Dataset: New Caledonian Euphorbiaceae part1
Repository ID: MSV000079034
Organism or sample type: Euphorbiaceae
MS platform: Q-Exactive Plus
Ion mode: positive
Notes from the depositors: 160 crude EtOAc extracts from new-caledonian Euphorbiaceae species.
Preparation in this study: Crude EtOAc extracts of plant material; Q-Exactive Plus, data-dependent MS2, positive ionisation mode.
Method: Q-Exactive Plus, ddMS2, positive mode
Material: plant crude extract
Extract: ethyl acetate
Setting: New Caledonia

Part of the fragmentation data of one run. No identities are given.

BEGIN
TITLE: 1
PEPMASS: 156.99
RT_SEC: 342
74.9381 303
92.9485 96
97.0080 39
106.9922 90
115.9642 1000
116.9725 24
125.0026 111
133.9746 198
END

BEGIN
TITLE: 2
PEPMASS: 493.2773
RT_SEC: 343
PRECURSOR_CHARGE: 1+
137.0599 22
353.1928 46
391.2089 1000
392.2130 105
409.2170 47
END

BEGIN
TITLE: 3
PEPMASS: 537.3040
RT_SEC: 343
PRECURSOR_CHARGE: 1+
63.9612 177
114.0908 18
185.0411 14
299.1484 12
393.3223 13
428.9709 15
537.3031 1000
END

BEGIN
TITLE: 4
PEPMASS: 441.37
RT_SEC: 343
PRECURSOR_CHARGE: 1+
69.0704 226
81.0704 616
93.0703 302
95.0859 1000
105.0701 206
107.0859 554
109.1015 778
119.0857 355
121.1013 657
123.1168 415
133.1013 401
135.1169 626
137.1326 318
145.1012 276
147.1168 343
149.1326 392
159.1168 319
161.1324 411
163.1483 237
173.1321 239
175.1478 316
177.1638 178
187.1486 239
189.1634 318
191.1792 189
201.1636 217
203.1797 244
373.0926 178
END

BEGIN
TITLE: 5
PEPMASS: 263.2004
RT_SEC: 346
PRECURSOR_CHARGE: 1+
64.0835 80
64.0873 64
67.0549 73
69.0703 55
71.0496 56
81.0703 185
93.0702 119
95.0858 926
105.0701 83
107.0858 244
109.0651 69
109.1018 75
119.0854 60
121.1013 247
123.0804 1000
125.0960 60
131.0854 65
133.1012 80
135.1166 66
137.0960 222
139.1113 57
145.1007 46
147.1166 52
151.1118 51
171.1164 46
187.1482 139
227.1789 51
245.1898 59
END

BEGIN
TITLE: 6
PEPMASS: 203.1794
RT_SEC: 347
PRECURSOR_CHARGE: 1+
64.9699 40
64.9734 41
67.0547 76
69.0705 114
81.0703 269
84.9603 138
91.0545 77
93.0702 124
95.0859 586
105.0701 408
107.0859 294
109.1014 395
116.9520 61
119.0857 292
121.1012 250
123.1171 118
133.1012 377
135.1167 67
145.1010 59
147.1167 844
148.1202 77
161.0964 22
161.1324 245
162.1357 22
175.1477 95
180.9846 49
185.1321 29
203.1794 1000
END

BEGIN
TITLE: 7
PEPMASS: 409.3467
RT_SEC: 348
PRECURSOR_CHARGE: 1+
63.9276 116
69.0704 117
81.0703 269
93.0703 209
95.0859 647
105.0700 179
107.0858 549
109.1014 403
119.0857 226
121.1013 482
123.1169 144
133.1012 318
135.1168 242
145.1012 133
147.1168 261
149.1324 551
159.1169 110
161.1324 193
163.1116 159
163.1480 383
175.1481 403
177.1637 734
187.1480 271
189.1636 294
191.1792 142
201.1635 163
203.1794 1000
205.1586 626
END

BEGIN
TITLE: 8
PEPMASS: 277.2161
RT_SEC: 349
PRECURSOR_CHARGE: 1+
55.0548 167
67.0548 375
69.0705 198
71.0861 331
79.0547 485
81.0703 593
83.0860 158
91.0546 161
93.0702 1000
95.0494 82
95.0858 495
97.0649 81
97.1017 97
99.0807 126
105.0702 209
107.0857 822
109.1014 252
119.0856 199
121.1012 684
123.1167 88
133.1012 260
135.1167 791
147.1170 121
149.1325 255
151.1119 140
161.1326 121
179.1425 129
277.2160 350
END

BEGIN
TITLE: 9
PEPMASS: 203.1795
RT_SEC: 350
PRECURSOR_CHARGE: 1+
55.0549 35
64.0138 247
67.0548 80
69.0704 129
79.0546 34
81.0704 252
83.0859 35
84.9602 244
91.0543 74
93.0701 118
95.0858 490
105.0701 538
107.0858 292
109.1014 432
116.9520 100
119.0856 421
121.1014 242
123.1168 35
133.1011 716
135.1167 28
145.1011 84
147.1168 857
148.1199 71
159.1168 38
161.0955 31
161.1323 329
175.1481 158
203.1795 1000
END

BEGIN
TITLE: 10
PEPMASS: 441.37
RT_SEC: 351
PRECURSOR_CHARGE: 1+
69.0704 238
81.0704 648
83.0859 229
93.0702 239
95.0859 1000
105.0701 208
107.0857 591
109.1014 848
119.0857 349
121.1013 598
123.1170 395
133.1010 322
135.1167 546
137.1324 275
147.1167 354
149.1324 437
159.1167 198
161.1324 360
163.1479 252
173.1323 177
175.1483 248
177.1639 156
187.1479 146
189.1637 356
191.1792 160
201.1632 174
203.1794 147
215.1792 166
END

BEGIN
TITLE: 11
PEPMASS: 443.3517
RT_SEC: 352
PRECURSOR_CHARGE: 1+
64.0902 230
81.0704 421
93.0703 275
95.0859 900
105.0702 204
107.0857 561
109.1014 663
119.0855 373
121.1014 590
123.1168 339
133.1013 288
135.1170 568
147.1169 327
149.1326 325
159.1169 203
161.1326 318
163.1483 256
173.1327 219
175.1482 531
177.1636 341
187.1480 214
189.1638 426
217.1584 378
231.1742 610
271.2057 266
407.3307 200
425.3411 739
443.3525 1000
END

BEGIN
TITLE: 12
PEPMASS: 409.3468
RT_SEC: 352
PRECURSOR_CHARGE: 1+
63.9319 156
69.0704 133
79.0547 147
81.0703 256
93.0703 199
95.0859 862
105.0702 143
107.0858 1000
109.1014 533
119.0856 257
121.1013 520
123.1170 176
133.1012 332
135.1167 308
145.1011 168
147.1168 244
149.1324 370
159.1169 164
161.1323 191
163.1115 152
163.1479 249
175.1481 347
177.1637 699
187.1481 334
189.1635 316
201.1638 139
203.1793 345
205.1586 729
END

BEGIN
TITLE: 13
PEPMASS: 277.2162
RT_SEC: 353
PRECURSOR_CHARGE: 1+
55.0550 164
57.0706 106
64.0023 103
67.0548 286
69.0705 234
71.0861 153
79.0547 513
81.0704 469
83.0860 166
91.0547 153
93.0703 1000
95.0859 375
97.1018 83
99.0809 79
105.0703 199
107.0859 675
109.1016 144
119.0857 189
121.1013 456
131.0855 82
133.1012 174
135.1169 498
147.1167 162
149.1326 224
161.1325 123
163.1481 121
235.1693 526
277.2159 200
END

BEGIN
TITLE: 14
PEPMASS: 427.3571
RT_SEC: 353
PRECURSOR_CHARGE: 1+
69.0704 169
81.0704 375
93.0703 269
95.0859 1000
105.0701 223
107.0858 559
109.1014 736
119.0857 382
121.1012 570
123.1168 299
133.1012 423
135.1168 464
145.1012 178
147.1169 402
149.1324 502
159.1168 204
161.1324 433
163.1484 330
173.1326 197
175.1480 446
177.1639 316
187.1482 264
189.1636 390
191.1797 156
201.1634 166
203.1795 402
205.1585 351
215.1797 149
END

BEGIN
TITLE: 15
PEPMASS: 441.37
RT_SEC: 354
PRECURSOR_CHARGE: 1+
69.0704 237
81.0703 528
93.0703 314
95.0859 1000
107.0857 650
109.1014 884
119.0856 418
121.1013 646
123.1169 403
133.1011 446
135.1167 635
137.1322 239
145.1012 299
147.1166 443
149.1323 422
159.1167 294
161.1322 499
163.1479 307
173.1320 312
175.1479 295
177.1635 195
187.1481 274
189.1637 516
190.1664 226
191.1793 245
201.1634 272
203.1796 243
215.1787 265
END

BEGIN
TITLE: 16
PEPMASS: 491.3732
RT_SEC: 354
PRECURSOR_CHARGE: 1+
55.0549 115
69.0705 225
79.0546 84
81.0702 456
83.0860 324
93.0703 324
95.0858 917
107.0858 451
109.1014 1000
119.0857 93
121.1012 656
123.1167 560
133.1013 320
135.1169 921
137.1325 296
147.1169 322
149.1326 610
161.1326 347
163.1483 349
167.1065 96
173.1323 79
175.1478 198
177.1638 684
179.1434 211
189.1642 224
203.1796 256
231.2106 78
245.2250 82
END

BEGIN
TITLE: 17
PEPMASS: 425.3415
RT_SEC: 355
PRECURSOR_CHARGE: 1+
67.0548 213
69.0705 192
81.0703 572
83.0860 232
93.0703 337
95.0859 1000
105.0699 227
107.0857 481
109.1014 624
119.0857 412
121.1011 574
123.1169 361
133.1011 485
135.1168 479
145.1016 192
147.1167 344
149.1322 282
159.1172 211
161.1321 386
163.1479 286
175.1480 264
185.1321 474
187.1478 175
189.1637 674
203.1428 889
203.1787 210
207.1745 468
425.3406 458
END

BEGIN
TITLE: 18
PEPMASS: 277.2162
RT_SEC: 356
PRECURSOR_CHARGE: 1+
55.0550 315
67.0548 685
69.0705 660
71.0861 188
79.0548 623
81.0340 673
81.0704 824
83.0496 219
83.0859 173
91.0546 273
93.0703 1000
95.0495 567
95.0859 438
99.0808 141
105.0701 379
107.0858 697
109.0650 176
109.1014 348
119.0855 305
121.1013 351
133.1011 366
135.1167 298
147.1168 267
149.1324 177
151.1116 396
161.1325 191
165.1273 267
277.2160 402
END

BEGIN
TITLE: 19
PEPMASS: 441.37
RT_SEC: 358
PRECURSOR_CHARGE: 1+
69.0705 201
81.0703 424
93.0702 341
95.0859 1000
105.0701 239
107.0858 619
109.1014 908
119.0855 396
121.1013 632
123.1170 405
133.1012 499
135.1168 625
137.1323 154
145.1011 176
147.1167 487
149.1324 400
159.1166 374
161.1326 348
163.1479 298
173.1327 275
175.1483 333
177.1637 253
187.1483 210
189.1639 378
201.1638 217
203.1794 316
215.1789 276
229.1950 144
END

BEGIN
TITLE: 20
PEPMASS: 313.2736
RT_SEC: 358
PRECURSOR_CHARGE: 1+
55.0549 102
57.0342 331
57.0706 1000
67.0548 148
69.0704 165
71.0861 761
81.0703 234
83.0860 230
85.1016 468
89.0600 58
93.0699 23
95.0858 373
97.1014 94
101.0597 20
103.0754 37
107.0858 52
109.1014 188
121.1013 22
123.1169 85
218.8682 52
257.2466 20
313.2742 126
END

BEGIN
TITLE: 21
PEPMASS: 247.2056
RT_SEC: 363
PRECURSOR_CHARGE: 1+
69.0705 78
81.0704 158
85.0653 80
93.0703 105
95.0859 414
105.0702 106
107.0859 291
109.1015 217
111.0806 143
119.0857 277
121.1013 296
123.0806 844
123.1167 109
133.1012 213
135.1169 159
137.0962 141
145.1012 124
147.1166 147
149.1322 89
159.1168 452
163.1481 135
173.1325 570
175.1481 751
187.1480 127
189.1636 99
229.1951 1000
230.1982 102
247.2055 482
END

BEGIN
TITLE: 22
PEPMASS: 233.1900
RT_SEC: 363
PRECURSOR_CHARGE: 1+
69.0704 169
81.0703 180
83.0860 113
93.0701 217
95.0858 334
105.0701 242
107.0857 450
109.1013 316
119.0856 409
121.1012 685
123.0803 123
123.1169 136
131.0854 174
133.1011 333
135.1167 368
145.1010 569
147.1165 172
149.1324 124
159.1166 512
161.1322 690
163.1115 292
173.1322 348
175.1479 273
177.1267 104
189.1633 134
191.1429 140
215.1791 1000
233.1897 516
END

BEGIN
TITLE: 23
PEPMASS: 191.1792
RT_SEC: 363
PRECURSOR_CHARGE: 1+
55.0548 132
57.0705 54
67.0548 88
69.0704 274
79.0546 107
81.0703 463
83.0860 207
93.0702 347
95.0858 927
96.0890 41
97.1014 171
105.0702 36
107.0857 534
108.0890 29
109.1013 819
110.1048 27
111.1169 36
119.0854 38
121.1012 907
122.1043 42
123.1167 106
133.1013 33
135.1167 961
136.1202 62
149.1323 298
163.1480 40
173.1328 32
191.1792 1000
END

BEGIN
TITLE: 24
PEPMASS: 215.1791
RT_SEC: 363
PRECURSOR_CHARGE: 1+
64.0043 32
67.0548 27
69.0704 39
81.0703 38
83.0859 25
93.0701 61
95.0858 136
105.0700 45
107.0857 147
109.1012 86
117.0698 21
119.0856 97
121.1012 144
131.0854 122
133.1010 79
135.1168 25
145.1010 404
146.1047 26
147.1166 49
159.1166 496
160.1211 39
172.1245 26
173.1323 310
174.1361 23
186.1403 45
187.1479 94
200.1557 26
215.1792 1000
END

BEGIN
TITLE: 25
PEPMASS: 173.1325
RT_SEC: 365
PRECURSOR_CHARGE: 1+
63.9360 50
67.0547 14
81.0704 17
90.9036 6
100.0245 7
105.0701 30
109.1014 6
117.0701 31
119.0856 30
128.9506 11
129.0691 5
131.0855 258
131.9300 10
132.0887 6
132.9547 7
143.0851 22
144.0932 39
145.1012 218
146.1046 12
149.9402 16
157.1006 5
158.1089 205
159.1126 14
171.1167 14
173.1324 1000
END

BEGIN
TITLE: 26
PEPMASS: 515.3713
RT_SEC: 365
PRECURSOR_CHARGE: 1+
57.0705 32
63.9674 71
63.9710 290
109.1014 28
111.0419 37
119.0863 36
125.0570 54
126.0653 53
179.1041 50
193.1204 31
194.1279 238
195.0996 29
205.1203 39
245.1511 134
263.1620 243
275.1998 28
313.2138 149
331.2245 115
345.2410 180
363.2510 110
376.9475 32
399.2873 46
413.3046 27
415.2797 168
483.3450 1000
484.3467 141
497.3580 142
515.3736 480
END

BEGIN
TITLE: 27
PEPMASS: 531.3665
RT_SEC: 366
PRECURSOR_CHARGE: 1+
65.9052 88
95.0864 34
111.0413 27
125.0577 42
126.0652 30
193.1197 79
194.1277 81
195.0988 26
203.1043 25
229.1197 486
251.1614 85
263.1625 36
271.1668 29
279.1572 127
297.1845 41
311.1986 38
329.2092 130
331.2242 1000
332.2280 121
347.2188 80
361.2394 24
413.2652 125
431.2762 37
467.3137 178
481.3262 121
497.3605 42
499.3370 111
531.3667 113
END

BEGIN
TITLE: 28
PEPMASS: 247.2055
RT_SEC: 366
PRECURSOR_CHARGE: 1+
81.0704 203
83.0861 89
93.0702 124
95.0859 506
105.0703 147
107.0858 327
109.1014 214
111.0806 140
119.0856 280
121.1012 310
123.0805 716
123.1166 99
133.1012 226
135.1166 143
137.0960 100
145.1009 152
147.1165 185
149.1328 99
159.1166 424
163.1477 140
173.1324 563
175.1480 708
187.1481 157
189.1643 104
201.1641 88
229.1949 1000
230.1986 81
247.2056 489
END

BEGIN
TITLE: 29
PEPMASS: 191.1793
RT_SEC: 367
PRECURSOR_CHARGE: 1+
55.0550 108
57.0705 54
67.0547 73
69.0705 246
79.0546 76
81.0705 303
83.0860 175
93.0703 300
95.0859 837
96.0894 27
97.1015 145
105.0700 27
105.9632 60
107.0859 532
109.1015 532
119.0016 47
119.0855 29
121.1014 850
122.1048 50
123.1173 112
131.0857 27
133.1012 75
135.1169 888
136.1199 44
149.0594 44
149.1324 235
163.0276 70
191.1795 1000
END

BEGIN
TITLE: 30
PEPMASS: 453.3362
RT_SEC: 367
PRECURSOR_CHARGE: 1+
63.8976 466
63.9014 395
81.0705 397
95.0860 706
107.0859 530
109.1016 599
119.0857 740
121.1014 799
133.1014 530
135.1168 397
145.1015 471
147.1169 436
159.1167 653
161.1323 619
163.1479 370
173.1327 584
175.1481 787
177.1636 323
187.1482 636
189.1642 711
199.1479 416
201.1635 847
203.1799 530
213.1632 513
215.1795 538
229.1951 456
435.3267 1000
453.3399 634
END

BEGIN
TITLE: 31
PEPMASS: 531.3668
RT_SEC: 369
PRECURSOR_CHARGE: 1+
64.0052 252
64.0089 77
69.0705 38
80.0239 28
109.1014 28
119.0857 30
121.1013 35
125.0577 38
126.0656 81
135.1171 38
160.0850 27
191.1046 30
193.1203 29
203.1043 34
229.1194 148
261.1459 42
263.1617 1000
264.1663 51
279.1576 49
329.2087 50
331.2239 120
345.2397 90
399.2497 49
481.3289 166
482.3318 28
499.3387 304
500.3433 26
531.3635 135
END

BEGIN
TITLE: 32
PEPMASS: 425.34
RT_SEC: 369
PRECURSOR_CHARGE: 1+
69.0705 183
81.0704 414
93.0702 233
95.0859 1000
107.0858 570
109.1014 747
119.0857 335
121.1013 637
123.1169 381
133.1011 354
135.1168 639
145.1012 180
147.1167 359
149.1324 378
159.1168 238
161.1324 336
163.1482 403
173.1326 206
175.1481 321
187.1479 192
189.1637 406
191.1797 294
201.1636 270
203.1430 208
203.1795 311
217.1585 467
407.3307 314
425.3391 756
END

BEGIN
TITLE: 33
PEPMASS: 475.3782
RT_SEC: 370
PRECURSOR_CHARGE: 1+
81.0704 428
83.0861 282
93.0704 372
95.0859 1000
105.0699 251
107.0856 646
109.1014 976
119.0852 397
121.1012 699
123.1172 365
133.1010 410
135.1168 569
137.1326 341
145.1014 143
147.1169 351
149.1324 538
159.1162 206
161.1325 466
163.1481 361
173.1326 111
175.1480 351
177.1640 200
179.1433 112
187.1484 245
189.1640 477
193.1585 89
199.1492 86
203.1792 138
END

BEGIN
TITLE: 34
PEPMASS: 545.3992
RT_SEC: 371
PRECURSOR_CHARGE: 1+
69.0704 93
81.0703 499
93.0703 247
95.0859 545
105.0700 83
107.0857 391
109.1014 733
119.0855 138
121.1013 390
123.1169 365
133.1012 125
135.1168 284
137.0598 96
137.1323 108
147.1169 166
149.1325 270
161.1321 182
163.1479 171
175.0752 1000
175.1483 130
177.1636 153
187.0750 125
189.1637 83
201.0910 90
203.1791 231
227.1064 95
309.1856 95
545.3994 860
END

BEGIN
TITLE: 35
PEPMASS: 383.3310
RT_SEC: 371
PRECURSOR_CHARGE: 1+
67.0549 184
69.0705 230
81.0703 746
83.0859 144
85.0652 153
93.0702 302
95.0859 1000
105.0699 408
107.0858 618
109.1014 646
119.0856 725
121.1013 701
123.1170 253
133.1010 399
135.1168 506
137.1326 198
147.1167 449
149.1325 473
159.1170 244
161.1324 717
163.1479 393
173.1317 200
175.1480 460
187.1482 191
189.1639 323
191.1791 541
203.1796 231
383.3298 151
END

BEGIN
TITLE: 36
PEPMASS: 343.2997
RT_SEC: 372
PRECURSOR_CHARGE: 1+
69.0704 179
81.0703 708
85.0652 252
93.0704 272
95.0858 1000
97.1015 162
107.0858 424
109.1014 820
119.0854 269
121.1013 490
123.1171 488
133.1012 325
135.1168 389
137.1324 393
145.1013 183
147.1166 281
149.1323 365
159.1169 183
161.1321 317
163.1480 264
173.1324 167
175.1473 213
187.1480 215
189.1636 175
203.1796 178
240.2317 207
283.2634 153
325.2890 401
END

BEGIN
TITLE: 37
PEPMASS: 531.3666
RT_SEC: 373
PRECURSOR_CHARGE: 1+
64.0089 140
64.0128 131
81.0318 20
95.0858 37
125.0573 39
126.0649 33
165.0898 21
193.1198 46
194.1282 69
203.1033 25
261.1466 23
263.1617 1000
264.1654 40
279.1577 25
313.2138 21
331.2244 651
331.2639 34
332.2273 82
345.2397 29
397.2722 36
399.2871 502
400.2922 81
413.2612 58
431.2777 42
499.3378 42
513.3562 25
531.3657 115
END

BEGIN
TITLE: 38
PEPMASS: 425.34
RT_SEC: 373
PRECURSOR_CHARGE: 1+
63.9221 242
67.0547 160
69.0704 216
81.0704 631
93.0703 296
95.0859 1000
105.0700 202
107.0858 781
109.1015 979
119.0857 438
121.1014 745
123.1169 357
133.1012 434
135.1169 533
147.1169 397
149.1324 378
159.1168 279
161.1324 412
163.1479 295
173.1322 218
175.1481 333
177.1643 178
187.1480 166
189.1637 390
201.1637 301
203.1797 297
215.1796 189
217.1949 218
END

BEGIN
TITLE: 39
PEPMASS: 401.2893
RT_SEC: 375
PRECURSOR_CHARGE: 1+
55.0185 65
55.0549 81
57.0706 1000
63.9243 99
63.9280 178
67.0548 229
69.0339 86
69.0704 266
71.0861 938
81.0340 100
81.0703 492
83.0860 414
85.1016 643
95.0858 785
97.0287 851
97.1014 207
99.0444 192
107.0859 73
109.0288 101
109.1013 411
121.1013 82
123.1168 194
127.0390 203
135.1169 65
137.0595 119
137.1323 82
239.2365 66
283.2626 341
END

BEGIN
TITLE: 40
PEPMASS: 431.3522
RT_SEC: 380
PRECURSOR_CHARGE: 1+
67.0548 133
69.0705 195
81.0704 475
83.0860 138
93.0703 220
95.0859 1000
105.0701 114
107.0858 469
109.1014 976
119.0855 244
121.1013 528
123.1169 312
133.1012 241
135.1168 314
137.1322 143
147.1167 292
149.1323 232
151.0754 141
159.1167 124
161.1321 336
163.1478 214
175.1480 132
177.1640 151
179.1432 101
189.1638 114
201.1631 96
203.1792 324
217.1950 113
END

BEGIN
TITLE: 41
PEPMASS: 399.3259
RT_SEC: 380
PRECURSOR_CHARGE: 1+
64.0118 273
69.0704 155
81.0703 467
93.0703 284
95.0859 1000
105.0702 219
107.0857 502
109.1014 604
119.0855 289
121.1011 598
123.1169 395
133.1012 319
135.1167 717
137.1323 249
147.1167 514
149.1324 435
159.1166 269
161.1323 273
163.1483 248
173.1323 173
177.1273 556
189.1635 223
191.1433 223
191.1792 629
203.1794 303
296.2931 161
381.3157 470
399.3251 376
END

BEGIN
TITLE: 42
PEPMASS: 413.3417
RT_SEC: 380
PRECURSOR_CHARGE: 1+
63.9654 123
67.0548 138
69.0705 182
81.0703 502
83.0858 108
93.0703 155
95.0859 965
105.0701 165
107.0858 494
109.1014 1000
119.0857 239
121.1013 457
123.1169 250
133.1012 233
135.1168 268
147.1167 263
149.1324 222
159.1170 127
161.1324 304
163.1479 172
173.1324 87
175.1481 167
177.1635 101
187.1476 86
189.1638 157
201.1637 103
203.1794 218
217.1947 93
END

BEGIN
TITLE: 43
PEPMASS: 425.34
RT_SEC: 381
67.0548 164
69.0705 231
81.0703 555
83.0860 151
93.0702 258
95.0859 1000
105.0700 219
107.0858 498
109.1013 717
119.0856 343
121.1013 612
123.1168 375
133.1011 382
135.1167 488
137.1324 315
147.1167 369
149.1324 314
159.1168 230
161.1323 409
163.1481 250
173.1326 175
175.1480 257
177.1639 140
187.1479 142
189.1636 301
191.1794 275
201.1634 167
203.1793 214
END

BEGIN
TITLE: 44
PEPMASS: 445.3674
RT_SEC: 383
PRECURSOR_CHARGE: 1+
63.9051 320
69.0703 173
81.0702 222
93.0701 203
95.0858 547
107.0856 429
109.1013 358
119.0856 291
121.1011 445
123.1165 164
133.1011 245
135.1166 494
145.1010 162
147.1166 235
149.1324 166
159.1165 266
161.1322 253
163.1479 688
181.1581 424
187.1478 337
189.1635 229
191.1789 172
201.1634 654
203.1792 751
215.1786 147
219.1739 1000
227.1788 156
409.3459 620
END

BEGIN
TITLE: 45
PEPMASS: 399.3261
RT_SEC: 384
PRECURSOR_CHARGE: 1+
57.0704 247
63.9275 246
63.9313 499
67.0548 238
69.0705 256
81.0704 548
93.0701 400
95.0858 1000
101.0599 295
105.0703 215
107.0856 641
109.1013 712
119.0859 375
121.1012 570
123.1169 418
133.1011 462
135.1167 757
137.1325 231
147.1169 416
149.1323 502
159.1171 219
161.1324 443
175.1481 302
177.1273 333
191.1793 573
203.1792 237
296.2943 299
399.3222 250
END

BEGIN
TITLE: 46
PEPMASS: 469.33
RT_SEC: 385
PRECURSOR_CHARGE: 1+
81.0703 112
83.0857 50
93.0702 88
95.0860 204
105.0700 52
107.0856 141
109.1013 173
119.0858 83
121.1013 128
125.0596 132
133.1012 131
135.1167 131
145.1015 106
147.1171 86
159.1170 46
161.1325 87
173.1326 42
187.1487 108
189.1640 86
191.1061 176
197.1329 108
201.1634 41
215.1429 744
216.1468 81
233.1534 1000
234.1571 84
285.1821 119
469.3361 343
END

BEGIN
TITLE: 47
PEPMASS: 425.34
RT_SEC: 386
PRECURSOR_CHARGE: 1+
63.9149 298
69.0704 210
81.0704 550
83.0860 167
93.0703 268
95.0859 1000
105.0704 225
107.0859 528
109.1014 701
119.0857 499
121.1013 643
123.1171 322
133.1011 408
135.1168 483
137.1326 200
145.1012 171
147.1168 349
149.1324 352
159.1167 225
161.1323 379
163.1481 299
173.1329 184
175.1481 824
187.1480 208
189.1638 245
201.1637 213
203.1795 167
215.1790 170
END

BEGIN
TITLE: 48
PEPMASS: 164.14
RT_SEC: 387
63.9665 17
63.9702 20
72.9376 169
81.0704 15
90.9481 69
93.0701 19
95.0859 16
99.9483 16
100.0247 14
107.0857 45
113.9638 621
115.9430 16
121.1008 18
131.9742 166
133.9535 17
164.1432 1000
END

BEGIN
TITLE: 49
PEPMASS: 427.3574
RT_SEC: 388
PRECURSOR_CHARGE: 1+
67.0548 190
69.0704 297
81.0703 485
83.0860 197
93.0702 316
95.0859 1000
105.0700 204
107.0857 561
109.1014 879
119.0858 412
121.1014 633
123.1169 384
133.1012 376
135.1170 493
137.1324 212
145.1012 201
147.1168 434
149.1326 441
159.1166 189
161.1323 403
163.1484 290
173.1321 221
175.1478 344
187.1479 208
189.1642 352
201.1629 210
203.1789 215
409.3468 183
END

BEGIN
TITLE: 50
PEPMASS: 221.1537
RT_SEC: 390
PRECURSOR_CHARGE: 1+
55.0548 37
63.8891 45
63.8929 76
69.0706 98
81.0704 76
83.0860 82
93.0704 76
95.0859 147
105.0705 65
107.0859 155
109.1015 126
119.0858 258
121.1014 281
133.1013 213
135.1169 68
139.0756 85
147.1165 85
149.1324 46
151.0754 78
153.0908 40
161.1326 71
165.0910 73
175.1482 1000
176.1516 83
193.1584 33
203.1437 115
203.1797 104
221.1540 131
END

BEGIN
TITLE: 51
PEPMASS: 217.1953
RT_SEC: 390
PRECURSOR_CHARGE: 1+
55.0548 81
67.0548 96
69.0705 146
79.0547 36
81.0704 320
83.0858 90
93.0702 139
95.0860 641
105.0702 263
107.0857 461
109.1014 771
119.0855 307
121.1013 470
123.1170 319
129.0697 42
133.1012 280
135.1167 264
143.0857 42
147.1166 467
149.1322 37
157.1010 90
159.1169 385
161.1326 576
173.1319 31
175.1478 202
189.1632 70
199.1474 149
217.1949 1000
END
